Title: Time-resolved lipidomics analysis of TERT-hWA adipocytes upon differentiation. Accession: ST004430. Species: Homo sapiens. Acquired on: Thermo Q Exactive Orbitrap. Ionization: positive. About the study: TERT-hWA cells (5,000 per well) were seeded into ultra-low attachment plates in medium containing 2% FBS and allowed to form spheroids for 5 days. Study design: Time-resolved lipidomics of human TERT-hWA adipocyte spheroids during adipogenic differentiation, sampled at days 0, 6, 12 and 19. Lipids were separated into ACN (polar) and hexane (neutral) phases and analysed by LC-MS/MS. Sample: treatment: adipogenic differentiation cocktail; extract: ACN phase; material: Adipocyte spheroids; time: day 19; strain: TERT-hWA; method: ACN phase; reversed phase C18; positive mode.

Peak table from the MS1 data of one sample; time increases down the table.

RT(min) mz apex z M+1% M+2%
26.16 604.791 5.6e4 - - -
26.16 286.275 5.0e4 - - -
26.16 399.179 4.4e4 - - -
26.16 357.204 4.3e4 - - -
26.20 306.243 6.8e4 - - -
26.20 555.467 5.5e4 - - -
26.20 402.358 5.5e4 - - -
26.20 628.194 5.0e4 - - -
26.20 304.213 4.9e4 - - -
26.25 325.221 4.8e4 - - -
26.29 680.868 6.0e4 - - -
26.29 631.810 5.0e4 - - -
26.33 439.872 5.1e4 - - -
26.33 384.348 4.4e4 - - -
26.38 353.230 5.5e4 - - -
26.38 308.171 4.3e4 - - -
26.42 322.296 5.5e4 - - -
26.42 307.304 4.4e4 - - -
26.47 355.173 5.3e4 - - -
26.47 387.136 4.9e4 - - -
26.47 659.514 4.7e4 - - -
26.51 319.285 6.9e4 - - -
26.51 389.112 5.1e4 - - -
26.51 274.172 4.9e4 - - -
26.51 408.333 4.7e4 - - -
26.56 378.322 5.4e4 - - -
26.56 498.401 5.3e4 - - -
26.56 341.267 5.2e4 - - -
26.60 261.131 5.8e4 - - -
26.60 300.254 5.7e4 - - -
26.60 670.838 5.5e4 - - -
26.64 344.035 5.8e4 - - -
26.64 538.801 5.8e4 - - -
26.64 311.295 5.0e4 - - -
26.64 277.911 4.9e4 - - -
26.69 833.243 5.5e4 - - -
26.73 594.603 6.4e4 - - -
26.73 273.139 5.4e4 - - -
26.73 365.194 4.8e4 - - -
26.73 409.918 4.8e4 - - -
26.73 418.244 4.6e4 - - -
26.78 286.238 8.7e4 - - -
26.78 363.311 5.0e4 - - -
26.82 321.206 7.4e4 - - -
26.82 305.172 5.6e4 - - -
26.86 293.210 7.8e4 - - -
26.86 371.102 6.1e4 - - -
26.91 463.132 6.6e4 - - -
26.91 666.688 5.7e4 - - -
26.91 257.211 5.3e4 - - -
26.95 562.521 7.7e4 - - -
26.95 601.472 6.2e4 - - -
26.95 291.157 5.1e4 - - -
26.95 334.295 4.6e4 - - -
27.00 422.327 1.7e5 - - -
27.00 433.332 1.2e5 - - -
27.00 268.176 8.3e4 - - -
27.00 271.227 8.3e4 - - -
27.00 321.241 7.3e4 - - -
27.00 322.296 6.2e4 - - -
27.00 303.985 5.8e4 - - -
27.00 360.238 5.4e4 - - -
27.00 367.210 5.4e4 - - -
27.00 391.311 5.4e4 - - -
27.00 258.207 5.3e4 - - -
27.04 297.279 6.8e4 - - -
27.04 278.160 5.0e4 - - -
27.04 276.262 4.9e4 - - -
27.04 286.275 4.8e4 - - -
27.08 370.129 1.8e5 - - -
27.08 356.280 1.5e5 - - -
27.13 290.953 5.9e4 - - -
27.17 281.165 1.4e5 - - -
27.17 333.000 1.1e5 - - -
27.17 309.284 6.7e4 - - -
27.17 311.295 6.2e4 - - -
27.17 419.352 5.6e4 - - -
27.17 268.199 5.4e4 - - -
27.17 307.190 5.1e4 - - -
27.22 372.320 1.9e5 - - -
27.22 319.225 1.8e5 - - -
27.22 407.280 7.5e4 - - -
27.22 257.175 6.7e4 - - -
27.22 330.264 6.5e4 - - -
27.22 613.184 6.4e4 - - -
27.22 316.212 5.9e4 - - -
27.22 415.878 5.1e4 - - -
27.26 764.575 1.6e5 1 59 -
27.26 483.410 1.6e5 - - -
27.26 313.274 1.2e5 - - -
27.26 628.194 7.0e4 - - -
27.26 359.859 6.6e4 - - -
27.26 774.274 6.5e4 - - -
27.26 460.307 6.1e4 - - -
27.26 536.804 6.0e4 - - -
27.26 389.269 5.9e4 - - -
27.26 468.873 4.8e4 - - -
27.31 363.172 1.9e5 - - -
27.31 428.200 1.5e5 - - -
27.31 251.201 1.3e5 - - -
27.31 281.248 1.3e5 - - -
27.31 290.160 1.1e5 - - -
27.31 284.267 9.8e4 - - -
27.31 531.478 8.6e4 - - -
27.31 585.450 6.6e4 - - -
27.31 298.246 6.5e4 - - -
27.35 272.150 1.6e5 - - -
27.35 324.275 1.5e5 - - -
27.35 395.357 1.3e5 - - -
27.35 306.191 8.3e4 - - -
27.35 285.243 8.3e4 - - -
27.35 311.221 7.2e4 - - -
27.35 281.211 5.8e4 - - -
27.35 646.460 5.8e4 - - -
27.35 299.185 5.2e4 - - -
27.39 439.383 1.6e5 - - -
27.39 289.932 1.4e5 - - -
27.39 274.882 1.2e5 - - -
27.39 304.176 1.1e5 - - -
27.39 665.462 7.3e4 - - -
27.39 300.181 6.0e4 - - -
27.39 493.894 4.9e4 - - -
27.39 263.164 4.8e4 - - -
27.44 260.186 1.5e5 - - -
27.44 262.165 1.3e5 - - -
27.44 269.175 1.1e5 - - -
27.44 513.420 9.9e4 - - -
27.44 750.560 6.9e4 - - -
27.44 258.171 6.8e4 - - -
27.44 310.201 6.8e4 - - -
27.44 493.445 5.6e4 - - -
27.48 414.314 1.6e5 - - -
27.48 302.197 1.2e5 - - -
27.48 326.269 9.7e4 - - -
27.48 330.170 8.1e4 - - -
27.48 464.294 7.5e4 - - -
27.48 538.146 7.5e4 - - -
27.48 391.258 6.1e4 - - -
27.48 688.201 5.1e4 - - -
27.48 360.202 5.0e4 - - -
27.53 315.253 1.7e5 - - -
27.53 352.306 1.3e5 - - -
27.53 277.142 1.2e5 - - -
27.53 469.394 1.0e5 - - -
27.53 379.253 7.3e4 - - -
27.53 386.919 7.0e4 - - -
27.53 374.218 5.8e4 - - -
27.53 585.478 5.4e4 - - -
27.53 292.176 5.1e4 - - -
27.57 271.153 1.1e5 - - -
27.57 320.872 8.9e4 - - -
27.57 368.293 8.4e4 - - -
27.57 399.250 7.1e4 - - -
27.57 555.177 6.8e4 - - -
27.57 272.259 5.6e4 - - -
27.57 334.837 5.3e4 - - -
27.61 320.207 9.2e4 - - -
27.61 524.835 6.8e4 - - -
27.66 287.962 1.3e5 - - -
27.66 571.462 1.1e5 - - -
27.66 285.169 7.3e4 - - -
27.66 355.282 5.6e4 - - -
27.66 332.840 5.3e4 - - -
27.70 420.320 1.8e5 - - -
27.70 279.232 1.5e5 - - -
27.70 628.500 1.1e5 - - -
27.70 389.347 7.5e4 - - -
27.70 309.284 6.7e4 - - -
27.70 387.136 6.2e4 - - -
27.70 306.243 6.1e4 - - -
27.70 460.307 5.5e4 - - -
27.70 682.807 5.5e4 - - -
27.70 419.353 4.5e4 - - -
27.75 493.409 1.7e5 - - -
27.75 295.116 1.3e5 - - -
27.75 347.891 8.3e4 - - -
27.75 322.869 8.0e4 - - -
27.75 273.139 6.0e4 - - -
27.75 304.213 6.0e4 - - -
27.75 389.112 5.6e4 - - -
27.75 278.160 5.1e4 - - -
27.79 600.469 1.7e5 - - -
27.79 332.207 1.2e5 - - -
27.79 538.164 7.9e4 - - -
27.79 286.202 7.7e4 - - -
27.79 348.202 6.9e4 - - -
27.79 289.178 6.8e4 - - -
27.83 334.186 1.6e5 - - -
27.83 280.176 5.7e4 - - -
27.83 364.176 5.0e4 - - -
27.88 336.202 1.3e5 - - -
27.88 276.181 8.1e4 - - -
27.88 264.910 7.6e4 - - -
27.88 409.918 5.6e4 - - -
27.88 638.657 5.2e4 - - -
27.92 295.227 1.1e5 - - -
27.92 371.102 5.8e4 - - -
27.92 267.269 5.4e4 - - -
27.92 670.839 5.0e4 - - -
27.97 262.913 1.9e5 - - -
